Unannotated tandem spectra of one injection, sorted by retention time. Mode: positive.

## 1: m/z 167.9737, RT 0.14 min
strong (>30%): 149.023 116.966
medium (5-30%): 167.978 154.970 150.027 146.961 146.030 144.961 139.982 134.977 130.982 121.028 115.970 98.956 80.945
weak (<5%): 136.946 128.950 126.951

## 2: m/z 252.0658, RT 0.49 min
strong (>30%): 144.961 126.950 116.966
medium (5-30%): 187.008 145.961 143.964 142.966 98.956 80.945
weak (<5%): 167.977 162.972 158.976 134.976 125.954 124.955 117.966 115.969 108.940

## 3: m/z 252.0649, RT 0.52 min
strong (>30%): 144.961 126.950
medium (5-30%): 146.958 145.961 143.966 142.966 116.966 98.955 80.945
weak (<5%): 187.008 167.978 136.946 134.976 124.956 117.966 114.971 108.940 96.960

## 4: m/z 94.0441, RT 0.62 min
strong (>30%): 89.040 80.035
medium (5-30%): 77.008 71.029 58.998 56.965
weak (<5%): 87.043 78.032 72.028 47.013

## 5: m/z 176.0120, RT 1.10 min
strong (>30%): 125.002 116.976 106.992 97.008
medium (5-30%): 148.019 143.013 78.997
weak (<5%): 176.013 152.996 146.029 134.987 130.008 128.020 120.022 118.035 108.959 97.969 88.981

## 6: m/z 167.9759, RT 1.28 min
strong (>30%): 149.023
medium (5-30%): 150.027 144.961 139.981 121.029 116.966 80.945
weak (<5%): 154.969 146.960 146.029 138.991 134.977 128.950 126.950 120.081 98.956 93.034 65.039

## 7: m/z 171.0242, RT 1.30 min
strong (>30%): 150.014 146.961 146.030 132.004 128.951 122.019 118.963 118.035 116.966 110.009 97.008 88.014 80.945
medium (5-30%): 151.025 130.981 125.002 99.004 78.997

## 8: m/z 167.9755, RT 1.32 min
strong (>30%): 149.023
medium (5-30%): 150.026 146.029 144.960 139.982 121.028 116.966 80.945
weak (<5%): 154.969 146.961 134.976 130.982 128.950 122.032 120.081 98.956 93.034 65.038

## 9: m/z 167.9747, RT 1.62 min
strong (>30%): 149.023
medium (5-30%): 150.027 144.961 139.982 121.029 116.966 80.945
weak (<5%): 167.977 154.970 146.961 146.030 134.977 128.950 126.950 114.970 98.956 93.034 65.039

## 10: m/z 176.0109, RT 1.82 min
strong (>30%): 125.003 116.976 106.992 97.008
medium (5-30%): 176.013 152.997 148.018 143.013 78.997
weak (<5%): 158.004 146.961 134.987 131.975 130.007 120.024 88.981 72.986 56.965

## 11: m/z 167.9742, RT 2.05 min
strong (>30%): 149.023
medium (5-30%): 154.969 150.027 144.961 139.982 121.028 116.966 98.956 80.945
weak (<5%): 167.977 146.961 146.029 134.976 131.953 130.982 126.951 93.034 65.039

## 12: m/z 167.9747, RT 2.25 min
strong (>30%): 149.023 116.966
medium (5-30%): 150.026 144.961 139.982 121.028 98.955 80.945
weak (<5%): 167.977 154.969 146.029 134.977 130.982 126.951 117.966 114.971 108.940 65.039

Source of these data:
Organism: Taonia atomaria
MS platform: LCMS-qTOF
Preparation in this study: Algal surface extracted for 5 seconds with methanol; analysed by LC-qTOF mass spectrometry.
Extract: methanol, 5 s surface rinse
Material: algal surface extract
Data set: Taonia atomaria COHESION project surface extract
Keywords: Seaweed, Surface, Brown algae, Surface metabolites
